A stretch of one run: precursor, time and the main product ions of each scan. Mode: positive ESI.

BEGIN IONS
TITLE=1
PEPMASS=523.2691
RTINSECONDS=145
523.2687 100
521.6098 1
506.4216 1
506.3603 3
505.4218 24
505.3418 4
487.4084 4
469.4007 5
463.3103 2
463.2584 1
463.2196 4
463.1440 1
459.4077 1
421.3287 1
407.3839 1
403.2110 32
393.3036 1
389.3410 1
377.3589 1
375.2880 1
363.2864 1
345.2779 2
331.1436 2
327.2016 1
279.2345 1
235.1467 2
185.0769 2
184.0716 7
104.1061 1
59.0626 11
END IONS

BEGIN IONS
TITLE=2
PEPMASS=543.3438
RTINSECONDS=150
543.3428 100
541.6526 1
541.6138 1
526.4568 1
525.4016 1
513.8069 5
512.1700 1
508.4320 1
506.3591 10
506.2967 2
504.8244 1
504.7998 1
503.2436 1
490.4287 2
484.2499 3
483.2425 1
472.4235 1
459.2195 2
447.3015 1
447.2101 1
341.3038 2
329.2025 1
323.2261 1
321.2392 1
319.2229 1
316.9453 1
265.1762 1
263.1552 1
240.0982 1
184.0697 1
162.9438 1
104.1068 6
END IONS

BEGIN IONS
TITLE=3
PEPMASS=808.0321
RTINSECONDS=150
808.0346 38
748.5462 2
546.3512 100
487.2790 21
104.1063 2
END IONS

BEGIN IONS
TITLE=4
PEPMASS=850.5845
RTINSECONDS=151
850.5875 100
568.3329 7
546.3516 54
487.2786 8
465.2345 14
END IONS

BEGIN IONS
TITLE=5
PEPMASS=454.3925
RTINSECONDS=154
454.3953 100
437.3743 26
436.3846 1
436.3669 1
435.9971 1
419.3508 10
413.2956 1
413.2637 6
401.3424 6
395.3225 1
391.3564 8
383.3249 1
313.2599 1
301.1509 1
293.2306 1
279.2411 1
241.1542 15
240.1510 19
239.1491 12
197.1290 1
195.1235 1
179.1151 1
178.1108 1
177.1109 1
163.1446 1
151.1079 1
135.0889 2
134.0870 2
133.0849 5
90.0647 1
89.0608 4
85.0292 1
END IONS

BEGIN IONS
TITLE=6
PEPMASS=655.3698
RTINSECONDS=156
638.3073 100
637.3050 7
582.2453 31
581.2427 10
526.1838 9
525.1787 4
393.0849 2
END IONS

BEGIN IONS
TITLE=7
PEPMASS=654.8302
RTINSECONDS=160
638.3094 50
637.3037 100
582.2441 14
581.2414 62
526.1824 3
525.1794 18
469.1178 4
393.0858 6
337.0226 6
END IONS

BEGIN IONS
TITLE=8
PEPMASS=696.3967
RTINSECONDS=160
694.1363 6
638.3046 8
637.3032 100
582.2439 6
581.2408 40
525.1826 9
60.0651 7
59.0626 93
END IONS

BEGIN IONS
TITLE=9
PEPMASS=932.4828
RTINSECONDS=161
932.4766 14
654.3297 44
637.3052 100
581.2385 11
END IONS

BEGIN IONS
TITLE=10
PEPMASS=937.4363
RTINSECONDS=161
937.4377 100
659.2873 97
301.1404 38
END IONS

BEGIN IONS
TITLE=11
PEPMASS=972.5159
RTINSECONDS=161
655.3386 2
654.3331 40
638.3127 7
637.3060 100
581.2430 13
END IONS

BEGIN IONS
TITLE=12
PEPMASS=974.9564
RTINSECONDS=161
974.9594 98
966.4426 6
660.2949 4
659.2872 67
655.3364 3
654.3313 25
639.3157 5
638.3097 11
637.3055 100
581.2383 14
END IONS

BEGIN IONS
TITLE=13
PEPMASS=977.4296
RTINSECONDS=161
977.4365 100
660.2908 5
659.2833 80
END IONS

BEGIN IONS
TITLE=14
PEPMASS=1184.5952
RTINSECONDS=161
1184.6007 57
654.3329 3
637.3052 7
548.3004 14
531.2744 100
411.1794 2
397.2010 5
END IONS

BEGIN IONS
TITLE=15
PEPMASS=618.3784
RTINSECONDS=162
618.3757 100
616.5113 2
616.4439 1
616.3923 1
583.4662 1
531.2767 8
397.1986 2
340.2545 3
339.2542 3
338.2362 4
337.2363 3
263.1215 1
119.0819 1
88.1124 23
END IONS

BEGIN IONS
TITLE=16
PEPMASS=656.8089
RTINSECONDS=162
656.8076 20
654.3292 7
648.2925 2
640.3160 9
639.3106 100
638.3010 4
637.3051 51
584.2525 3
583.2474 36
582.2459 8
581.2410 17
527.1849 8
526.1818 4
525.1830 4
END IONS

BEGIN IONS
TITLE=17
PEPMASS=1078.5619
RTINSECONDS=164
1078.5638 53
548.3000 12
531.2732 100
411.1815 3
397.2009 5
307.1181 2
119.0856 2
END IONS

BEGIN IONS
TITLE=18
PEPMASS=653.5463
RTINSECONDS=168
653.5461 100
651.4581 1
637.3058 12
636.5373 1
636.5171 1
636.3945 3
636.2909 9
635.3979 1
593.4499 1
593.3675 1
593.3495 1
593.2385 1
581.2613 1
581.2413 2
580.3659 1
580.3327 3
524.2983 1
524.2563 1
375.3244 3
333.2086 1
301.1473 1
297.1850 1
280.1596 1
279.1613 1
219.1739 16
205.0925 1
163.1116 1
149.0230 1
123.0940 1
59.0630 8
END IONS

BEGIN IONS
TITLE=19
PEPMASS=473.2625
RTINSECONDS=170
473.2628 100
471.7289 1
456.4130 1
456.2457 1
455.3041 1
443.2050 1
413.2708 7
315.2277 1
306.1986 2
306.1855 1
305.1901 1
195.0676 1
59.0627 16
END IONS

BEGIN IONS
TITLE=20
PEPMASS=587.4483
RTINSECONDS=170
570.5001 21
570.4757 94
570.4547 10
569.3983 31
552.4839 100
543.1834 41
534.4589 40
523.4727 10
493.2932 39
488.4588 19
467.2106 76
463.3578 19
319.2329 23
282.2444 33
281.2439 29
280.2365 62
279.2372 66
279.2248 15
261.2199 14
59.0663 39
END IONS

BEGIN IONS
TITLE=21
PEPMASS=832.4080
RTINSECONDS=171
832.4122 41
814.5458 2
772.1558 2
554.3016 5
554.2574 100
553.2528 52
420.1807 2
302.1414 7
301.1423 4
END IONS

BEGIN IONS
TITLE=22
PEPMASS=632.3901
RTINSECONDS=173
632.3907 100
630.3594 1
615.4924 3
615.4626 1
615.4294 3
614.1818 1
579.4417 1
572.2488 1
569.3564 1
533.2885 4
533.2696 1
533.2538 1
532.2661 1
531.2864 7
531.2655 2
528.2937 1
505.4137 1
478.1853 1
469.3494 3
398.1994 1
397.2002 2
374.1526 2
354.2873 1
354.2666 1
354.2135 2
334.1776 1
302.1251 2
301.1436 4
213.1068 3
119.0835 1
102.1270 19
101.1091 5
100.1101 1
88.1105 2
83.0828 1
59.0641 3
END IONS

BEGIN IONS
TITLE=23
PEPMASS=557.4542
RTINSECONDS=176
557.4556 48
540.2600 100
539.4418 2
484.1955 5
374.0972 5
373.0939 3
358.0710 4
357.0739 3
231.0767 3
175.0158 3
160.0819 6
159.0791 12
END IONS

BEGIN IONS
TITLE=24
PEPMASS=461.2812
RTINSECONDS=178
461.2794 30
443.4045 3
443.3559 5
401.2620 12
379.2835 100
327.2404 5
104.9913 5
END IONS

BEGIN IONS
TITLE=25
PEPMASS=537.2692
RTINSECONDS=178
537.2691 73
520.4039 3
519.3848 3
501.4602 4
481.1653 6
477.2482 100
475.2242 2
459.2295 2
425.0851 2
417.2209 5
403.2136 31
379.2882 7
371.0923 7
355.0576 3
326.9797 2
282.0459 3
281.0563 4
274.9914 2
229.0312 2
213.0067 4
211.0170 4
194.9859 4
59.0648 3
END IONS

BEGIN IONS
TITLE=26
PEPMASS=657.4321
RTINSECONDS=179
657.4326 78
640.3177 6
584.2427 2
379.2814 33
301.1397 100
59.0620 3
END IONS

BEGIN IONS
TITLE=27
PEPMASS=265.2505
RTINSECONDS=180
265.2521 49
247.2363 8
223.9751 5
223.0930 5
205.0840 6
191.0636 7
182.1285 3
151.1441 3
149.0228 100
145.0092 3
121.1002 3
109.0998 3
100.0735 2
97.1016 5
81.0699 4
END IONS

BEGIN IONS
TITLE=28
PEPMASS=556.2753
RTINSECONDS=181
539.4606 5
539.2551 100
539.1556 16
521.3912 3
521.1371 5
483.1893 9
447.1128 5
421.1794 3
373.1023 75
372.1047 22
371.0993 31
357.0690 52
356.0713 10
355.0639 24
343.0289 3
321.2279 3
301.1535 4
299.0794 7
283.0510 16
282.0533 5
281.0467 8
268.9974 6
267.0105 5
266.9959 5
253.1279 4
231.0775 9
225.0583 9
224.0669 5
223.0650 15
209.0312 5
208.0349 3
207.0346 5
185.0982 3
175.0196 4
159.0811 13
73.0480 2
END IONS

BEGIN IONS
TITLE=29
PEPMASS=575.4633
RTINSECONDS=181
575.4643 100
558.4496 1
557.4807 4
557.4560 16
540.4724 1
539.4699 1
539.4464 6
531.2621 2
521.4456 2
521.4218 1
515.3297 1
513.1959 1
475.3707 3
463.3450 2
461.3613 3
457.3609 2
441.3692 3
433.3343 4
433.3212 2
433.1582 12
425.3358 3
403.3676 1
377.0974 3
335.1754 2
321.0346 2
280.1630 12
279.2278 2
279.1605 14
277.2114 1
265.2187 1
206.0905 5
205.0833 7
171.1108 1
150.0246 4
149.0229 9
125.0941 2
END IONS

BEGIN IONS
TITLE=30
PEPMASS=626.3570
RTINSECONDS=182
626.3585 100
609.4715 2
609.4402 6
609.3907 43
609.3478 5
609.2939 2
591.4891 5
591.4616 2
573.4487 3
566.3622 2
555.4801 3
522.2004 3
478.2880 3
433.3702 49
432.3696 2
415.3614 3
301.1561 2
167.0670 9
88.1123 12
END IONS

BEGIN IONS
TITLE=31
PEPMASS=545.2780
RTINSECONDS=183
545.2799 63
435.1673 100
379.1093 10
361.0964 2
229.0020 28
183.0401 13
165.0331 3
END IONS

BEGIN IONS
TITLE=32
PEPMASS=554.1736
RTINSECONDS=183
554.1759 26
537.1465 9
519.1401 5
429.0854 3
420.1862 8
419.1850 3
371.1003 100
355.0688 61
341.0213 3
297.0824 6
281.0506 15
266.9973 14
223.0634 23
207.0303 7
END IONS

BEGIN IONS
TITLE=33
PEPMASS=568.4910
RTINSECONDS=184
568.4843 6
551.4596 65
533.4531 100
515.4458 49
505.4631 2
497.4492 8
497.4157 7
487.4393 8
458.1707 5
458.1461 10
457.1644 3
431.3454 5
417.3752 9
401.3582 2
401.3338 5
281.2120 3
279.2332 3
265.2133 3
189.1694 2
END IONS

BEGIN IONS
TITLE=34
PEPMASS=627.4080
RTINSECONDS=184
627.4123 95
610.4796 4
610.4169 5
610.3906 16
567.3664 2
434.3883 4
434.3596 3
433.3676 4
219.1723 100
167.0672 2
97.0776 2
END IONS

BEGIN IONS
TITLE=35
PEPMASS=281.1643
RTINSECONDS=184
281.1630 18
207.0894 17
206.0906 6
205.0853 5
151.0275 100
150.0260 76
149.0227 56
123.0332 4
121.0269 5
END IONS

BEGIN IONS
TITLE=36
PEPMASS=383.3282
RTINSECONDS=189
383.3288 100
365.2987 1
341.2309 2
324.2299 1
323.2262 31
309.2070 1
301.1411 43
81.0698 1
END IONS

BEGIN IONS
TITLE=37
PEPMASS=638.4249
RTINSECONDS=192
638.4203 100
636.3894 1
621.5008 1
621.3052 3
603.4879 1
585.4845 1
582.2460 3
526.1981 1
509.1963 1
59.0630 10
END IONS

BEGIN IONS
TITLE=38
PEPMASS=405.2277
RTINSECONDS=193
405.2266 73
370.3067 4
364.2638 5
364.2431 9
345.3003 5
345.2326 3
345.2146 7
341.2376 4
327.2879 8
323.2250 100
293.2456 2
END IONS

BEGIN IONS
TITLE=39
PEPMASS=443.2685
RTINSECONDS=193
443.2668 60
383.2455 31
341.2341 4
324.2227 2
323.2249 100
309.2099 49
END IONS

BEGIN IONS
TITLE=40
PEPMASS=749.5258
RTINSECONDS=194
749.5181 100
731.5024 2
707.4894 3
689.4955 89
629.4787 30
615.4638 12
465.2458 31
437.2485 3
405.2965 3
405.2310 8
391.2058 2
367.2795 8
END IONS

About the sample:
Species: Homo sapiens
Method: positive mode QTOF
Time: 12 months
Treatment: subcutaneous leptin
Clinical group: fatty liver disease (NAFLD)
Material: serum
Project: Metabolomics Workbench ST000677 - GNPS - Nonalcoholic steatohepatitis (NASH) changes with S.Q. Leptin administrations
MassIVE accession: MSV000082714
